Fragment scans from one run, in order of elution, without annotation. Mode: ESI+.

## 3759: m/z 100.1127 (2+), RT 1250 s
(55.055 53) (56.051 2) (69.193 3) (72.078 2) (72.105 2) (77.942 2) (82.065 2) (83.086 100) (89.787 2) (100.113 28)

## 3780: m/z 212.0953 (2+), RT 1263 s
(58.066 5) (59.050 1) (72.082 4) (75.262 1) (78.569 1) (88.076 1) (90.092 3) (123.011 4) (168.069 1) (212.095 100)

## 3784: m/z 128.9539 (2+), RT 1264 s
(62.983 21) (70.066 3) (74.922 3) (77.937 3) (81.728 3) (81.883 3) (85.514 3) (96.219 2) (128.954 100) (131.634 3)

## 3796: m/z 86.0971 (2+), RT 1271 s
(69.034 1) (69.071 4) (69.082 1) (69.087 1) (71.993 1) (75.088 1) (75.094 1) (78.386 1) (78.422 1) (86.097 100)

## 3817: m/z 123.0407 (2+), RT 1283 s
(58.936 9) (74.906 8) (75.007 8) (78.198 9) (78.306 9) (80.050 13) (82.015 13) (98.360 8) (100.025 100) (118.035 27)

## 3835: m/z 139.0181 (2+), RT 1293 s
(56.966 100) (66.506 13) (77.942 19) (78.489 17) (78.556 13) (85.865 15) (85.886 14) (86.362 21) (96.223 14) (109.324 13)

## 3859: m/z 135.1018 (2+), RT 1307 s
(54.130 16) (71.777 16) (73.066 100) (75.012 18) (77.947 18) (78.152 21) (78.169 19) (78.220 17) (107.888 15) (153.765 15)

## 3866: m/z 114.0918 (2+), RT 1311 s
(69.070 7) (72.013 2) (75.091 1) (75.110 1) (78.392 2) (78.412 1) (79.055 7) (96.081 5) (97.066 1) (114.092 100)

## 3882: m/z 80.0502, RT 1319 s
(53.039 1) (80.050 100)

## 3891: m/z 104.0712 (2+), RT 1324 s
(69.019 19) (72.042 20) (75.015 22) (75.166 22) (78.286 21) (78.389 19) (85.677 22) (87.045 83) (87.100 100) (107.880 21)

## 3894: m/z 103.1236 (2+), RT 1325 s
(69.071 8) (86.097 100)

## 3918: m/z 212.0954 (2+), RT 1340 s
(58.066 5) (59.050 1) (72.082 4) (88.077 2) (90.092 3) (123.012 3) (212.095 100)

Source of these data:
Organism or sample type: Homo sapiens
MS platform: Thermo Q Exactive HF hybrid Orbitrap
Material: feces
Clinical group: peanut allergic
Time: infancy
Sample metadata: allergic infant: Allergic infant; chromatography: HILIC; SeQuant ZIC-pHILIC (150 x 2.1 mm,5um)
Study: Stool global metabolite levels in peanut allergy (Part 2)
